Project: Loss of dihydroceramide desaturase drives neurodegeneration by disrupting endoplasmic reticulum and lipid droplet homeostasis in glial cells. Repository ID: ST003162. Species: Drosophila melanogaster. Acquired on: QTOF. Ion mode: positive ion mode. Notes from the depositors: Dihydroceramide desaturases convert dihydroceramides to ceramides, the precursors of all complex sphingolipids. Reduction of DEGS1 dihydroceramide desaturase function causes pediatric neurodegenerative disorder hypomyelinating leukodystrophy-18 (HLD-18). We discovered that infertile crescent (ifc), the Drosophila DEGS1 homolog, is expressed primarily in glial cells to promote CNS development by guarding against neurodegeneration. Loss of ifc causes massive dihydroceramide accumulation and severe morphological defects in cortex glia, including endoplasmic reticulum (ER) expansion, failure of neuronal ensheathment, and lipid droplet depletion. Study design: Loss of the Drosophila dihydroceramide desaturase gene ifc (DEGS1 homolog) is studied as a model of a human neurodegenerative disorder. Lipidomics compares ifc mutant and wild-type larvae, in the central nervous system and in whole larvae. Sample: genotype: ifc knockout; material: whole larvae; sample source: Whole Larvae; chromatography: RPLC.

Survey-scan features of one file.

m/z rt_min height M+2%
1137.743 1.06 2.9e3 -
867.808 1.06 2.5e3 -
1137.817 1.06 2.3e3 -
1232.052 1.06 2.2e3 -
985.109 1.06 2.1e3 -
1425.328 1.06 2.1e3 -
1135.663 1.06 2.1e3 -
985.582 1.06 2.0e3 -
1135.047 1.06 2.0e3 -
1298.117 1.06 1.9e3 -
1233.304 1.06 1.8e3 -
1342.419 1.06 1.8e3 -
1231.128 1.06 1.7e3 -
1136.503 1.06 1.7e3 -
1261.100 1.06 1.6e3 -
1236.636 1.06 1.6e3 -
1297.657 1.06 1.5e3 -
1231.799 1.06 1.4e3 -
987.179 1.06 1.4e3 -
1260.643 1.07 4.4e3 -
1056.543 1.07 3.2e3 -
922.281 1.07 3.2e3 -
1230.868 1.07 3.1e3 -
1056.327 1.07 2.9e3 -
1234.310 1.07 2.8e3 -
1386.811 1.07 2.8e3 -
1056.470 1.07 2.5e3 -
1137.586 1.07 2.5e3 -
922.350 1.07 2.4e3 -
985.984 1.07 2.3e3 -
1188.437 1.07 2.1e3 -
1107.680 1.07 2.1e3 -
1297.756 1.07 2.1e3 -
1386.212 1.07 2.1e3 -
1344.059 1.07 1.9e3 -
1139.133 1.07 1.6e3 -
1057.970 1.07 1.5e3 -
1344.148 1.07 1.4e3 -
1342.330 1.07 1.4e3 -
1298.297 1.07 1.3e3 -
1134.973 1.08 3.3e3 -
1230.638 1.08 3.1e3 -
1134.890 1.08 3.0e3 -
1234.090 1.08 2.9e3 -
84.960 1.08 2.8e3 -
1234.541 1.08 2.7e3 -
1296.479 1.08 2.5e3 -
1231.889 1.08 2.2e3 -
1138.978 1.08 2.0e3 -
1262.637 1.08 2.0e3 -
1388.602 1.08 2.0e3 -
1540.456 1.08 1.9e3 -
984.511 1.08 1.7e3 -
1055.548 1.08 1.7e3 -
1262.826 1.08 1.4e3 -
1297.841 1.08 1.4e3 -
1343.883 1.08 1.4e3 -
1260.375 1.09 3.5e3 -
1230.752 1.09 3.4e3 -
1260.916 1.09 2.5e3 -
1188.358 1.09 2.5e3 -
1555.666 1.09 2.3e3 -
983.783 1.09 2.3e3 -
1107.979 1.09 2.3e3 -
1007.166 1.09 1.9e3 -
1425.929 1.09 1.6e3 -
1295.668 1.09 1.5e3 -
1540.340 1.09 1.5e3 -
1343.968 1.09 1.4e3 -
1162.058 1.09 5.5e3 -
1328.208 1.09 5.1e3 -
1162.810 1.09 3.1e3 -
1260.826 1.09 2.8e3 -
1110.979 1.09 2.6e3 -
1233.977 1.09 2.6e3 -
1110.681 1.09 2.5e3 -
1260.187 1.09 2.4e3 -
1233.870 1.09 2.2e3 -
1167.807 1.09 1.9e3 -
1511.316 1.09 1.9e3 -
1161.811 1.09 1.9e3 -
1138.585 1.09 1.9e3 -
1111.183 1.09 1.6e3 -
1167.553 1.09 1.6e3 -
1556.168 1.09 1.6e3 -
1511.148 1.09 1.5e3 -
1331.354 1.10 3.9e3 -
1386.610 1.10 3.6e3 -
280.264 1.10 3.3e3 -
1327.924 1.10 3.1e3 -
1033.275 1.10 3.0e3 -
1161.934 1.10 3.0e3 -
1331.202 1.10 2.9e3 -
1164.930 1.10 2.6e3 -
1300.017 1.10 2.5e3 -
1117.863 1.10 2.4e3 -
1158.807 1.10 2.4e3 -
1108.182 1.10 2.3e3 -
1555.330 1.10 2.2e3 -
1158.932 1.10 2.2e3 -
1331.060 1.10 2.1e3 -
1327.779 1.10 2.0e3 -
1030.053 1.10 2.0e3 -
1549.408 1.10 1.9e3 -
1009.894 1.10 1.7e3 -
1033.613 1.10 1.7e3 -
1531.162 1.10 1.6e3 -
1324.342 1.10 1.6e3 -
1162.184 1.11 7.5e3 -
1551.667 1.11 7.3e3 -
1114.443 1.11 4.2e3 -
1165.183 1.11 3.1e3 -
1158.681 1.11 3.0e3 -
1326.188 1.11 2.9e3 -
1379.554 1.11 2.8e3 -
1379.718 1.11 2.8e3 -
1107.885 1.11 2.7e3 -
1299.847 1.11 2.7e3 -
1182.623 1.11 2.6e3 -
1033.163 1.11 2.6e3 -
1165.057 1.11 2.5e3 -
1382.723 1.11 2.5e3 -
1184.361 1.11 2.5e3 -
975.139 1.11 2.4e3 -
1182.901 1.11 2.2e3 -
1303.346 1.11 2.0e3 -
1297.940 1.11 1.9e3 -
1117.445 1.11 1.7e3 -
1176.948 1.11 1.6e3 -
1551.499 1.12 4.9e3 -
1379.888 1.12 3.4e3 -
1110.779 1.12 3.4e3 -
1328.858 1.12 3.3e3 -
1110.881 1.12 3.2e3 -
1299.683 1.12 2.9e3 -
1555.494 1.12 2.9e3 -
1530.480 1.12 2.9e3 -
1530.658 1.12 2.7e3 -
1114.585 1.12 2.6e3 -
1382.392 1.12 2.6e3 -
1136.586 1.12 2.5e3 -
1324.066 1.12 2.5e3 -
1295.756 1.12 2.3e3 -
1107.579 1.12 2.2e3 -
1164.803 1.12 2.1e3 -
1333.014 1.12 1.9e3 -
1511.485 1.12 1.9e3 -
1380.222 1.12 1.9e3 -
961.003 1.12 1.8e3 -
1162.309 1.13 6.7e3 -
1328.353 1.13 6.1e3 -
1328.066 1.13 4.6e3 -
1328.508 1.13 4.4e3 -
1162.684 1.13 4.1e3 -
1289.367 1.13 3.9e3 -
1114.299 1.13 3.5e3 -
1329.030 1.13 3.2e3 -
1325.851 1.13 3.1e3 -
1331.514 1.13 3.0e3 -
1114.158 1.13 2.9e3 -
1118.459 1.13 2.7e3 -
1530.322 1.13 2.4e3 -
1184.488 1.13 2.4e3 -
1331.857 1.13 2.3e3 -
170.118 1.13 2.3e3 -
1114.016 1.13 2.2e3 -
1383.221 1.13 2.0e3 -
1243.982 1.13 2.0e3 -
1530.992 1.13 2.0e3 -
214.920 1.13 2.0e3 -
975.261 1.13 2.0e3 -
1009.985 1.13 1.7e3 -
1242.059 1.13 1.7e3 -
1289.967 1.14 7.0e3 -
1289.764 1.14 6.0e3 -
1605.468 1.14 5.8e3 -
1294.360 1.14 5.3e3 -
1281.809 1.14 5.2e3 -
1289.170 1.14 4.7e3 -
1294.160 1.14 4.7e3 -
1099.004 1.14 4.4e3 -
1606.216 1.14 3.9e3 -
1033.386 1.14 3.3e3 -
1326.022 1.14 2.8e3 -
1325.686 1.14 2.8e3 -
1609.726 1.14 2.6e3 81
1287.792 1.14 2.6e3 -
1066.278 1.14 2.4e3 -
961.632 1.14 2.3e3 -
1246.820 1.14 2.3e3 -
1182.762 1.14 2.2e3 -
1184.241 1.14 2.2e3 -
1297.754 1.14 2.1e3 -
1246.990 1.14 2.0e3 -
1290.164 1.14 7.0e3 -
1284.781 1.14 7.0e3 -
1284.373 1.14 6.1e3 39
1098.861 1.14 5.8e3 -
1290.364 1.14 5.1e3 -
1605.216 1.14 4.9e3 -
